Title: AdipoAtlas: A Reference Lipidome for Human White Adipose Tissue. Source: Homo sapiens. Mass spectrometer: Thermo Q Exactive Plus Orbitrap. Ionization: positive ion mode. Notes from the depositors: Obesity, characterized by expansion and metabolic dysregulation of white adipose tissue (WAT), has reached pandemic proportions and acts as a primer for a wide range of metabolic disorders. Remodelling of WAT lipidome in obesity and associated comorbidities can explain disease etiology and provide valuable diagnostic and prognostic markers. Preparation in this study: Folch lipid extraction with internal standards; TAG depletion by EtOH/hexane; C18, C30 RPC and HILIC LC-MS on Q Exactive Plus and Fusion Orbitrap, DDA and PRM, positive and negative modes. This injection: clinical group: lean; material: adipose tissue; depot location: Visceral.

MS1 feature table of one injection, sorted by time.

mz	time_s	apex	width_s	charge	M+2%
181.109	163	4.1e5	18	-	-
314.305	163	3.6e5	6	-	-
249.219	163	3.6e5	4	-	-
166.098	163	3.0e5	5	-	-
904.621	163	3.0e5	18	-	-
156.113	163	2.8e5	27	-	-
780.459	163	2.8e5	6	-	-
591.073	163	2.5e5	12	-	-
220.120	163	2.4e5	29	-	-
247.167	163	2.4e5	11	-	-
243.136	163	2.3e5	24	-	-
235.167	163	2.3e5	19	-	-
171.101	163	2.2e5	7	-	-
219.135	164	5.5e5	7	-	-
206.104	164	3.2e5	21	-	-
170.027	164	2.8e5	114	-	-
165.114	164	2.3e6	23	1	-
167.129	164	1.3e6	7	-	-
194.140	164	7.9e5	6	-	-
180.125	164	7.3e5	12	-	-
152.118	164	7.1e5	7	-	-
206.140	164	7.0e5	7	-	-
167.093	164	5.7e5	5	-	-
169.145	164	4.7e5	19	-	-
220.156	164	3.5e5	3	-	-
150.103	164	3.1e5	10	-	-
221.151	164	3.0e5	4	-	-
166.109	164	2.7e5	14	-	-
154.117	164	2.2e5	14	-	-
258.146	164	2.2e5	21	-	-
249.031	165	5.7e5	8	-	-
280.227	165	4.6e5	3	-	-
216.125	165	3.2e5	4	-	-
218.140	165	3.2e5	15	-	-
183.088	165	2.8e5	23	-	-
312.290	165	2.7e5	4	-	-
193.109	165	2.3e5	28	-	-
242.175	165	1.2e6	4	3	-
362.759	165	1.1e6	5	2	-
244.227	165	4.6e5	4	-	-
231.021	165	4.3e5	8	-	-
154.985	165	3.8e5	8	-	-
672.955	165	2.6e5	11	-	-
226.015	166	3.2e5	10	-	-
350.269	166	3.1e5	9	-	-
267.042	166	2.2e5	11	-	-
208.005	166	6.6e5	9	-	-
189.994	166	4.6e5	9	-	-
224.114	166	2.4e5	6	-	-
214.084	167	4.2e5	15	-	-
316.212	167	2.3e5	13	-	-
289.287	167	2.3e5	5	-	-
374.263	167	2.2e5	11	-	-
384.363	167	1.5e6	8	1	6
288.282	167	4.4e5	5	-	-
614.758	167	3.2e5	17	-	-
292.248	168	6.7e5	4	-	-
480.354	169	6.6e5	7	1	-
485.309	169	3.3e5	8	1	-
177.055	170	7.1e5	236	1	-
219.175	170	1.9e6	6	1	-
214.095	170	4.2e5	8	-	-
659.947	170	3.1e5	18	2	-
167.093	171	4.5e5	11	-	-
164.093	171	3.5e5	12	-	-
175.098	171	3.3e5	8	-	-
334.238	173	5.0e5	6	-	-
312.254	173	3.1e5	15	-	-
212.119	173	9.8e5	4	1	-
221.170	173	4.7e5	12	-	-
637.469	173	3.3e5	8	2	-
187.004	173	2.3e5	7	-	-
192.113	174	6.4e5	5	-	-
292.264	175	3.4e5	5	-	-
298.238	175	2.8e5	21	-	-
223.097	177	4.4e5	89	-	-
214.095	177	3.5e5	24	-	-
244.227	177	3.4e5	5	-	-
290.269	178	4.7e5	8	-	-
318.280	178	3.6e5	4	1	-
374.263	179	3.7e5	6	1	-
214.085	182	4.0e5	18	-	-
242.175	184	6.3e5	6	3	-
346.707	184	1.2e6	10	2	-
362.759	185	5.4e5	6	2	-
697.362	185	2.5e5	9	1	-
226.015	186	3.3e5	9	-	-
313.210	186	3.3e5	9	-	-
736.433	186	2.6e6	17	1	10
692.407	186	1.9e6	9	1	9
318.196	186	4.8e5	16	-	-
231.021	186	3.8e5	9	-	-
189.994	186	3.7e5	10	-	-
380.213	186	3.4e5	16	-	-
379.180	186	2.5e5	17	-	-
165.966	186	2.3e5	46	-	-
284.222	187	4.7e5	29	-	-
741.388	187	4.7e5	16	-	-
357.698	187	3.3e5	10	-	-
613.341	187	3.0e5	7	1	-
406.199	187	2.5e5	19	-	-
379.711	188	9.5e5	22	-	-
383.214	189	2.6e6	20	-	-
452.519	189	1.3e6	5	1	6
304.696	189	2.2e5	7	-	-
550.629	190	9.3e5	6	1	-
214.085	190	4.0e5	5	-	-
378.738	191	2.6e5	17	-	-
323.182	191	2.7e6	20	1	-
405.196	191	1.3e6	20	-	-
522.598	192	7.6e5	5	1	-
221.170	192	2.4e6	6	2	-
441.333	192	3.7e5	7	1	-
290.248	193	1.1e6	5	1	-
228.232	194	4.9e5	6	-	-
244.264	195	9.6e5	6	1	-
280.176	195	4.7e5	20	-	-
494.566	195	4.1e5	5	1	-
400.358	195	3.6e5	16	-	-
302.196	195	2.0e6	6	1	-
384.217	195	4.3e5	19	-	-
203.139	195	2.2e5	11	-	-
205.086	195	2.2e5	16	-	-
244.227	196	3.1e5	11	-	-
165.114	196	1.2e6	3	-	-
192.125	196	6.9e5	3	1	-
167.093	196	3.6e5	3	-	-
188.093	196	2.5e5	5	-	-
167.129	197	6.4e5	3	-	-
180.125	197	4.2e5	3	-	-
214.085	197	3.1e5	6	-	-
444.262	198	2.5e5	33	2	-
399.412	198	3.2e5	5	1	-
174.957	198	2.8e5	51	-	-
480.354	199	4.9e5	9	1	-
368.425	199	4.0e5	5	1	-
485.309	199	2.1e5	8	-	-
421.260	202	5.2e5	31	2	-
854.576	202	3.0e5	37	2	-
214.095	202	2.8e5	10	-	-
199.006	202	2.2e5	23	-	-
326.233	203	1.4e6	6	1	-
242.284	203	1.2e6	5	1	-
214.085	203	3.4e5	8	-	-
214.084	204	4.1e5	5	-	-
206.175	204	2.0e6	7	1	-
184.170	204	5.3e5	6	-	-
452.322	206	1.7e6	23	1	-
457.277	206	7.7e5	11	-	-
151.098	207	1.5e6	2	-	-
163.098	207	9.7e5	9	-	-
165.114	207	9.5e5	2	-	-
190.109	207	6.4e5	4	-	-
177.114	207	4.7e5	5	-	-
659.445	207	4.6e5	36	-	-
180.125	207	4.1e5	2	-	-
194.140	207	3.8e5	2	-	-
232.120	207	3.8e5	61	-	-
161.082	207	3.4e5	5	-	-
165.077	207	2.8e5	10	-	-
202.109	207	2.6e5	5	-	-
214.095	208	3.7e5	7	-	-
234.207	208	3.6e5	9	-	-
199.006	208	2.3e5	11	-	-
202.014	208	3.0e5	46	-	-
284.295	209	4.1e5	7	-	-
203.070	209	2.4e5	34	-	-
183.062	209	2.5e6	55	-	-
354.410	209	3.0e5	5	-	-
205.039	209	2.5e5	40	-	-
391.284	209	2.2e5	100	-	-
214.253	210	2.6e6	5	1	-
320.958	210	6.3e5	25	-	-
648.381	210	3.6e5	22	-	-
614.424	210	3.3e5	18	-	-
184.003	210	3.1e5	31	-	-
158.973	210	2.4e6	47	-	-
162.969	210	1.2e6	64	-	-
605.414	210	5.0e5	15	-	-
315.964	210	3.4e5	35	-	-
163.969	210	3.3e5	54	-	-
201.072	211	1.5e6	47	1	-
201.976	211	3.2e5	47	-	-
161.968	211	1.0e6	46	-	-
645.430	212	1.1e6	29	2	-
340.394	212	4.1e5	6	-	-
337.170	212	5.1e5	5	-	-
212.144	212	3.2e5	6	-	-
360.207	212	3.1e5	5	-	-
327.376	213	8.9e5	3	1	-
318.196	213	5.0e5	10	-	-
336.226	213	4.5e5	10	2	-
890.605	213	2.7e5	2	1	-
337.700	213	5.0e5	8	-	-
694.466	213	4.0e5	18	-	-
898.602	213	3.4e5	30	1	-
659.482	213	3.0e5	9	-	-
657.367	214	4.3e5	10	-	-
282.014	214	2.3e5	21	-	-
638.777	214	2.3e5	23	-	-
